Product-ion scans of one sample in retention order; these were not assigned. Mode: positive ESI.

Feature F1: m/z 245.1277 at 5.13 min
- major: 120.080 / 245.130
- moderate: 98.059 / 124.083 / 125.075 / 154.071 / 181.094 / 182.096
- minor: 153.061 / 234.117

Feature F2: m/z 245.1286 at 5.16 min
- major: 245.125
- moderate: 120.079 / 154.068 / 181.100
- minor: 129.107 / 153.043 / 170.166 / 174.118 / 218.057 / 221.154

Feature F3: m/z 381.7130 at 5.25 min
- major: 136.075
- moderate: 84.043 / 84.080 / 129.101 / 181.098 / 215.135 / 257.128 / 292.139 / 367.205 / 381.713

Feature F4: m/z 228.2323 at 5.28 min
- major: 228.233
- moderate: 88.073 / 125.069 / 153.002 / 154.158 / 181.098 / 184.102 / 184.189 / 206.037 / 211.112

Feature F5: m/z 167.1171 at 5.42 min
- major: 84.959 / 120.080 / 167.117
- moderate: 85.071 / 125.984 / 139.118 / 143.995 / 151.114 / 162.008 / 163.069

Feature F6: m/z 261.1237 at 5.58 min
- major: 120.073 / 136.077 / 138.058 / 189.013 / 197.128 / 211.060 / 216.052 / 234.134
- moderate: 114.970 / 248.126

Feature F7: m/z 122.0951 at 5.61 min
- major: 105.068
- moderate: 79.053 / 103.050 / 122.096

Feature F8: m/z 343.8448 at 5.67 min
- major: 84.080 / 110.071 / 129.101 / 306.156 / 343.846
- moderate: 111.082 / 120.079 / 244.160 / 288.150 / 322.849

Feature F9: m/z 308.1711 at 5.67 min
- major: 195.111 / 308.174
- moderate: 137.073 / 195.006
- minor: 86.093 / 110.071 / 161.069 / 184.025 / 196.109 / 273.128

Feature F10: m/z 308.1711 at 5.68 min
- major: 308.170
- moderate: 120.082 / 125.067 / 167.117 / 195.111
- minor: 86.092 / 137.019 / 223.133 / 254.169 / 283.904

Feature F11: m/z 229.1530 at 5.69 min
- major: 181.096 / 229.154
- moderate: 84.075 / 86.094 / 110.079 / 113.106 / 126.075 / 152.078 / 157.071 / 211.109

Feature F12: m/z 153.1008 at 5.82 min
- major: 153.102
- moderate: 135.089
- minor: 74.922 / 122.085 / 133.929 / 137.108 / 138.985

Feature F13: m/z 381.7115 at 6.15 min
- major: 136.075
- moderate: 129.101 / 181.096 / 215.140 / 239.148 / 240.133 / 292.123 / 373.203 / 381.708
- minor: 84.044

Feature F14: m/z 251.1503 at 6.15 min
- major: 110.070 / 251.152
- moderate: 211.147 / 223.152
- minor: 86.096 / 138.067 / 144.059 / 166.066 / 178.139 / 234.125

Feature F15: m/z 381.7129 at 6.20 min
- major: 129.102 / 136.074
- moderate: 91.053 / 137.076 / 181.099 / 215.138 / 240.134 / 343.229 / 364.680
- minor: 181.081

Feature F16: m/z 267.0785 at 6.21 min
- major: 267.075
- moderate: 120.056 / 136.072 / 139.089 / 166.086 / 204.080 / 204.152 / 212.149 / 245.170 / 254.824

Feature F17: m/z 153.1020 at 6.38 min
- major: 153.104
- moderate: 94.064 / 110.061 / 111.040 / 123.091 / 130.065 / 135.091

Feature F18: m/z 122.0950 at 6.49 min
- major: 105.067
- moderate: 97.026 / 106.073
- minor: 107.013

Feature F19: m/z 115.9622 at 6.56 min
- major: 105.069 / 109.018 / 111.020 / 112.017 / 114.090 / 115.963
- moderate: 98.012 / 100.013 / 101.069 / 110.014

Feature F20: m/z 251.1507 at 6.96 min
- major: 251.152
- moderate: 110.071 / 178.129
- minor: 82.054 / 95.061 / 121.042 / 149.014 / 166.060 / 195.116 / 234.125

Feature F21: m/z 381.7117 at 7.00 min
- major: 136.076
- moderate: 91.053 / 119.049 / 129.104 / 211.117 / 215.138 / 239.151 / 269.050 / 292.123 / 381.707

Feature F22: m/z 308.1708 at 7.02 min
- major: 195.106 / 308.170
- moderate: 98.060 / 167.115 / 196.113 / 214.239 / 220.155 / 227.138 / 256.130 / 301.168

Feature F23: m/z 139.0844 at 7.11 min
- major: 139.086
- moderate: 96.070 / 121.076
- minor: 95.950

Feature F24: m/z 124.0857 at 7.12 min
- major: 124.086
- moderate: 106.072
- minor: 95.085 / 116.972

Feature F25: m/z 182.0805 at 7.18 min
- major: 182.083
- moderate: 110.072 / 111.039 / 123.088 / 133.078 / 140.059 / 154.058 / 154.094 / 155.117 / 164.062

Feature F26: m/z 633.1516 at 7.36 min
- major: 633.151
- minor: 223.058 / 225.056 / 226.044 / 227.042 / 267.002 / 268.974 / 298.091 / 301.057 / 357.073

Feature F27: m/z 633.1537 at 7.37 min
- major: 633.153
- moderate: 301.055
- minor: 225.044 / 270.991 / 285.014 / 287.008 / 299.067 / 356.073 / 359.222 / 373.095

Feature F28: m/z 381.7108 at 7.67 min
- major: 136.076
- moderate: 84.042 / 129.104 / 147.046 / 181.097 / 215.139 / 239.150 / 240.136 / 300.183 / 381.709

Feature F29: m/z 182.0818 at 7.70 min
- major: 182.084
- moderate: 94.066 / 110.080 / 111.083 / 138.131 / 140.069 / 148.959 / 153.142 / 164.077
- minor: 133.075

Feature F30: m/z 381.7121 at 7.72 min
- major: 136.074
- moderate: 129.099 / 137.078 / 147.042 / 215.141 / 239.151 / 240.136 / 300.181 / 343.233 / 364.689

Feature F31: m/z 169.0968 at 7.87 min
- major: 169.093
- moderate: 80.928 / 98.059 / 98.095 / 142.109 / 148.079 / 150.113
- minor: 141.100

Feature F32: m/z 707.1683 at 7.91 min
- major: 707.169
- moderate: 223.066 / 224.067 / 225.043 / 299.066
- minor: 207.033 / 285.007 / 301.061 / 373.096 / 447.121

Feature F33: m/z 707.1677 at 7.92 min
- major: 707.164
- moderate: 299.067 / 300.063 / 301.071 / 355.070 / 356.064 / 357.068 / 372.100
- minor: 223.063 / 373.095

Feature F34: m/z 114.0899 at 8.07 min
- major: 114.090
- moderate: 100.011 / 111.016
- minor: 79.051 / 102.952

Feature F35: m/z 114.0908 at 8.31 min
- major: 114.089
- minor: 79.046 / 92.949

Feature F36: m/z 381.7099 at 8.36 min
- major: 129.100 / 136.075
- moderate: 119.047 / 147.040 / 164.071 / 181.095 / 239.148 / 240.133 / 257.159 / 292.129

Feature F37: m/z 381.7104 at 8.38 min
- major: 136.075
- moderate: 84.045 / 119.051 / 129.100 / 137.078 / 147.044 / 181.098 / 215.135 / 275.095 / 373.205

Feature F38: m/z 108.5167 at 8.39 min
- major: 88.005 / 89.903 / 106.013

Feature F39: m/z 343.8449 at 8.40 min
- major: 84.079 / 110.071
- moderate: 95.082 / 110.050 / 120.081 / 129.101 / 130.082 / 240.136 / 288.155 / 343.848

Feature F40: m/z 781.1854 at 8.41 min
- major: 781.188
- moderate: 223.067 / 225.042 / 286.012 / 299.062 / 300.059 / 371.099 / 372.099 / 373.092 / 505.133

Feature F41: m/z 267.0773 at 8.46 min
- major: 267.078
- moderate: 84.076 / 86.096 / 110.063 / 130.083 / 136.064 / 139.121 / 184.950 / 206.160 / 226.250

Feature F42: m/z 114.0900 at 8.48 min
- major: 114.091
- moderate: 84.080 / 102.011
- minor: 89.999 / 98.006 / 99.007 / 100.004 / 110.018

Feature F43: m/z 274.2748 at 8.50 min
- major: 274.275
- moderate: 106.081 / 120.074 / 125.066 / 135.081 / 178.091 / 232.121 / 233.127 / 256.266
- minor: 200.014

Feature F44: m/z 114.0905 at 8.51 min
- major: 114.092
- moderate: 99.004
- minor: 80.051 / 81.052 / 109.008

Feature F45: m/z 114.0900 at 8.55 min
- major: 114.089
- moderate: 113.101 / 114.051 / 114.066
- minor: 113.117

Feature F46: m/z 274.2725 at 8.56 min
- major: 274.276
- moderate: 86.101
- minor: 88.075 / 106.087 / 129.106 / 137.072 / 156.076 / 208.910 / 264.186 / 270.014

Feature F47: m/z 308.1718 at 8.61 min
- major: 308.169
- moderate: 195.112
- minor: 167.114 / 207.117 / 214.250 / 223.119 / 227.019 / 273.081 / 278.882 / 294.294

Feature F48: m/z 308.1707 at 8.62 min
- major: 308.174
- moderate: 125.066 / 136.071 / 137.096 / 164.002 / 169.115 / 195.113 / 209.100 / 220.079 / 300.184

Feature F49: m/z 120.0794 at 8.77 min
- major: 105.067 / 120.080
- moderate: 97.008 / 116.970
- minor: 113.948

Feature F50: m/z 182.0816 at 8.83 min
- major: 182.083
- moderate: 140.068 / 163.054 / 164.069
- minor: 123.101 / 128.063 / 138.095 / 154.083 / 154.141 / 155.119

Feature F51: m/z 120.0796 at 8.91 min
- major: 120.080
- moderate: 88.004 / 98.005 / 103.049 / 105.069
- minor: 78.926 / 97.008

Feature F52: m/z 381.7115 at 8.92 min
- major: 136.074
- moderate: 129.099 / 137.079 / 147.046 / 181.094 / 215.140 / 240.137
- minor: 91.056 / 367.210 / 373.197

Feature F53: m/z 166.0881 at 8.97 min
- major: 120.079 / 124.086 / 166.090
- moderate: 122.084 / 139.125
- minor: 95.061 / 120.053 / 125.087 / 148.089 / 150.064

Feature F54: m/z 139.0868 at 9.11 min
- major: 139.088
- moderate: 93.055 / 109.078 / 121.073

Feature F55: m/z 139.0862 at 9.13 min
- major: 139.088
- moderate: 80.048 / 80.948 / 109.078 / 121.074

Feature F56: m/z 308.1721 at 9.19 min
- major: 195.112 / 308.169
- moderate: 125.072 / 136.058 / 194.138 / 214.095 / 225.117 / 268.337 / 276.157 / 297.163

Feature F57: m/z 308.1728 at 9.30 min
- major: 195.113 / 308.173
- moderate: 80.946 / 95.090 / 116.063 / 154.085 / 156.018 / 167.121 / 249.128 / 306.213

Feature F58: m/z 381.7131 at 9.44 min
- major: 136.075
- moderate: 84.042 / 91.054 / 129.103 / 147.041 / 182.101 / 215.138 / 240.097 / 291.182 / 379.352

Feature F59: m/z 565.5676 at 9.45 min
- major: 282.281 / 299.306 / 310.310 / 327.336 / 565.571
- moderate: 281.297 / 283.284 / 300.307 / 309.327 / 311.318

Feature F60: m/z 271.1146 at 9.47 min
- major: 271.116
- moderate: 104.980 / 148.083 / 158.119 / 168.046 / 224.157 / 256.112
- minor: 158.187 / 223.140 / 269.270

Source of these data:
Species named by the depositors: Escherichia coli
MS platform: maXis 4G
Preparation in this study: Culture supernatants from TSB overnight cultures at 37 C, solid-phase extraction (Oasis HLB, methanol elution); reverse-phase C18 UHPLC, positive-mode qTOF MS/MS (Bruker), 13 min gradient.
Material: culture supernatant
Medium: tryptic soy broth
Extract: solid-phase extraction, methanol eluate
Data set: AMG Bloom Attack
Accession: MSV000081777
